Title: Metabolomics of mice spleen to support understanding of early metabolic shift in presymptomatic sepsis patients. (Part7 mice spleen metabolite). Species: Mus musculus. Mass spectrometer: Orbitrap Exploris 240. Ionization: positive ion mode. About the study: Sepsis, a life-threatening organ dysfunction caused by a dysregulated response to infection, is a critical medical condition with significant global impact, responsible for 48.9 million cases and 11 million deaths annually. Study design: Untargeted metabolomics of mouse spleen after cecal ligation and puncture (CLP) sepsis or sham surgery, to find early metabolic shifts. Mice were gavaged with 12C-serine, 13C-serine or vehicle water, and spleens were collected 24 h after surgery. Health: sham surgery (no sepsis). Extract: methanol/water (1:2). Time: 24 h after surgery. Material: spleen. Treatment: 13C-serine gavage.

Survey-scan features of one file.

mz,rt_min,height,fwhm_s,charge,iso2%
537.278,5.20,4.5e5,3,-,-
99.044,5.20,4.2e5,3,-,-
243.183,5.20,3.6e5,3,-,-
205.064,5.20,3.5e5,3,-,-
359.240,5.21,1.1e6,3,-,-
302.195,5.21,7.0e5,3,-,-
159.028,5.21,4.2e5,5,-,-
359.193,5.21,3.7e5,6,-,-
458.260,5.21,2.8e5,3,1,-
527.980,5.22,1.4e6,3,3,-
362.086,5.22,1.2e6,3,-,-
208.133,5.22,9.2e5,5,1,-
244.191,5.22,4.0e5,3,-,-
423.260,5.22,3.8e5,3,-,-
791.467,5.22,3.6e5,3,2,-
441.209,5.23,1.9e6,3,-,-
310.140,5.23,1.6e6,3,1,-
211.105,5.23,1.2e6,3,-,-
345.250,5.23,5.7e5,2,-,-
389.251,5.23,4.6e5,3,-,-
215.103,5.23,3.6e5,3,-,-
289.048,5.23,3.4e5,3,-,-
329.182,5.23,3.3e5,5,-,-
377.240,5.24,2.4e6,3,-,-
357.250,5.24,1.7e6,4,1,-
456.220,5.24,1.3e6,3,-,-
429.188,5.24,6.4e5,3,-,-
513.964,5.24,6.0e5,3,3,-
308.213,5.24,6.0e5,3,-,-
365.219,5.24,5.5e5,3,-,-
385.238,5.24,4.5e5,3,-,-
478.203,5.24,4.4e5,2,-,-
520.190,5.24,3.9e5,3,-,-
190.121,5.24,3.1e5,3,-,-
324.192,5.25,2.5e6,3,-,-
177.102,5.25,1.3e6,3,-,-
302.182,5.25,1.3e6,3,-,-
153.054,5.25,1.1e6,3,-,-
153.041,5.25,8.3e5,3,-,-
135.030,5.25,7.4e5,3,-,-
451.229,5.25,5.9e5,3,-,-
368.029,5.25,4.6e5,3,-,-
345.213,5.25,4.4e5,4,-,-
482.236,5.25,4.3e5,4,-,-
317.182,5.25,3.7e5,7,-,-
239.648,5.25,3.5e5,3,-,-
110.035,5.25,3.3e5,3,-,-
669.295,5.25,3.0e5,3,-,-
486.231,5.26,2.5e6,3,1,-
260.161,5.26,2.0e6,3,-,-
120.066,5.26,1.7e6,3,-,-
283.129,5.26,1.6e6,3,-,-
447.269,5.26,1.4e6,3,2,-
241.116,5.26,7.8e5,3,-,-
201.123,5.26,6.9e5,3,-,-
335.151,5.26,6.7e5,3,-,-
306.060,5.26,6.5e5,4,-,-
430.314,5.26,5.2e5,3,-,-
478.288,5.26,5.0e5,3,-,-
215.660,5.26,4.8e5,3,-,-
395.229,5.26,4.4e5,2,-,-
357.213,5.26,3.6e5,4,-,-
523.942,5.26,3.3e5,4,-,-
886.775,5.26,3.0e5,3,2,-
710.223,5.26,2.9e5,3,-,-
288.155,5.28,1.7e6,3,-,-
709.622,5.28,7.4e5,3,-,-
709.822,5.28,7.3e5,3,-,-
710.022,5.28,5.9e5,4,-,-
597.347,5.28,5.8e5,3,3,-
171.113,5.28,5.1e5,3,-,-
571.320,5.28,4.0e5,3,-,-
324.664,5.28,3.9e5,3,-,-
456.514,5.28,3.9e5,3,-,-
709.422,5.28,3.8e5,3,-,-
282.142,5.28,3.3e5,3,-,-
591.519,5.28,2.8e5,4,-,-
455.748,5.29,1.4e6,3,2,-
279.690,5.29,4.1e5,3,-,-
640.033,5.29,3.7e5,3,3,-
428.262,5.29,3.2e5,3,-,-
333.192,5.30,1.8e6,3,1,-
346.197,5.30,9.5e5,3,-,-
746.395,5.30,4.8e5,3,1,-
488.972,5.30,3.7e5,3,3,-
120.081,5.30,3.2e5,4,-,-
449.759,5.30,2.8e5,3,-,-
414.271,5.31,1.5e6,3,1,-
229.663,5.31,1.5e6,3,2,-
359.240,5.31,9.0e5,5,1,-
361.245,5.31,7.3e5,3,-,-
235.111,5.31,5.4e5,3,-,-
440.262,5.31,4.6e5,3,-,-
469.965,5.31,4.3e5,3,-,-
387.272,5.31,4.3e5,3,-,-
367.708,5.31,3.2e5,3,-,-
423.261,5.31,2.7e5,4,-,-
239.137,5.32,2.1e6,3,-,-
320.175,5.32,1.9e6,3,1,-
118.086,5.32,1.0e6,78,-,-
